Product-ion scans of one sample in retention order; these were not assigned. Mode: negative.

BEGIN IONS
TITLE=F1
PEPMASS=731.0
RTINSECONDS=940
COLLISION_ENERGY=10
339.0 253
414.9 360
467.0 234
497.0 240
546.9 582
567.0 411
630.9 291
670.9 594
710.9 449
730.9 999
END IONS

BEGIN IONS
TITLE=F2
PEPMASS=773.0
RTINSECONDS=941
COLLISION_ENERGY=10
309.3 373
466.9 336
549.0 317
568.9 332
632.9 365
672.9 343
692.9 306
712.9 384
752.9 436
772.9 999
END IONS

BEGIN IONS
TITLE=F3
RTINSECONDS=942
315.1 209
359.0 168
700.2 91
718.1 293
730.4 128
745.6 340
764.4 161
778.8 999
791.0 296
806.1 915
END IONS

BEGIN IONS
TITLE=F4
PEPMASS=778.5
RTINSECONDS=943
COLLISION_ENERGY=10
255.2 999
391.2 56
417.1 64
480.2 508
504.9 56
555.0 42
634.9 138
678.8 42
718.4 844
778.9 67
END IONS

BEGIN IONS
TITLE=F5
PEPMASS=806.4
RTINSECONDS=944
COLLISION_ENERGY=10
255.2 641
283.2 376
390.9 133
466.9 44
475.1 40
490.4 27
508.2 305
542.8 27
605.8 40
746.4 999
END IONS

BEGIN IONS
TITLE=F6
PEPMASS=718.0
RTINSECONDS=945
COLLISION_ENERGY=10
255.3 458
350.0 190
492.0 278
528.8 200
597.9 205
617.9 609
637.9 409
657.9 331
697.9 507
717.9 999
END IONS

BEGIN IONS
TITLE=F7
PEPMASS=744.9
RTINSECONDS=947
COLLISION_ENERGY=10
255.2 508
281.2 999
521.0 410
540.9 410
604.8 490
624.9 535
704.9 883
724.9 490
744.9 642
745.1 820
END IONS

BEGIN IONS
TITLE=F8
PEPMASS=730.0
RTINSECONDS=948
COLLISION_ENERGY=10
403.2 303
414.0 265
492.3 477
541.9 431
584.0 265
585.9 340
589.9 401
649.9 363
710.0 961
729.9 999
END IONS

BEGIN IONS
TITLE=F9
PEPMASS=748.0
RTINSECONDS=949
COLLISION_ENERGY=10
309.1 237
332.1 251
360.0 259
453.9 388
457.9 216
501.1 216
667.9 280
707.9 208
728.0 208
747.9 999
END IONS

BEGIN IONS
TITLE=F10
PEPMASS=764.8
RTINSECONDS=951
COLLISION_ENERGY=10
255.2 636
377.3 321
466.3 999
540.9 458
620.9 434
664.9 476
704.4 547
704.9 464
718.4 327
744.9 535
END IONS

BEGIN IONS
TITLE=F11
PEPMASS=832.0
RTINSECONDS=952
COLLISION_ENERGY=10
281.3 328
283.3 98
309.3 422
339.4 31
427.0 38
469.9 63
508.3 222
771.5 999
772.4 564
831.9 44
END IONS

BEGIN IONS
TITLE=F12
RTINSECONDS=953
322.0 112
359.1 257
701.2 80
718.2 357
745.1 313
765.9 189
778.7 999
791.2 112
805.6 927
837.3 56
END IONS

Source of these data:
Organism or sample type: Mus musculus
Instrument: ABI Sciex 5500 QTrap
This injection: genotype: Gpx4 knockout; time: embryonic day 18.5; method: precursor scan 255, negative mode, C18; material: embryonic eye lens; chromatography: Reversed phase; Thermo Accucore C18 (100 x 4.6mm, 2um); sample source: Eye lens tissue
Project: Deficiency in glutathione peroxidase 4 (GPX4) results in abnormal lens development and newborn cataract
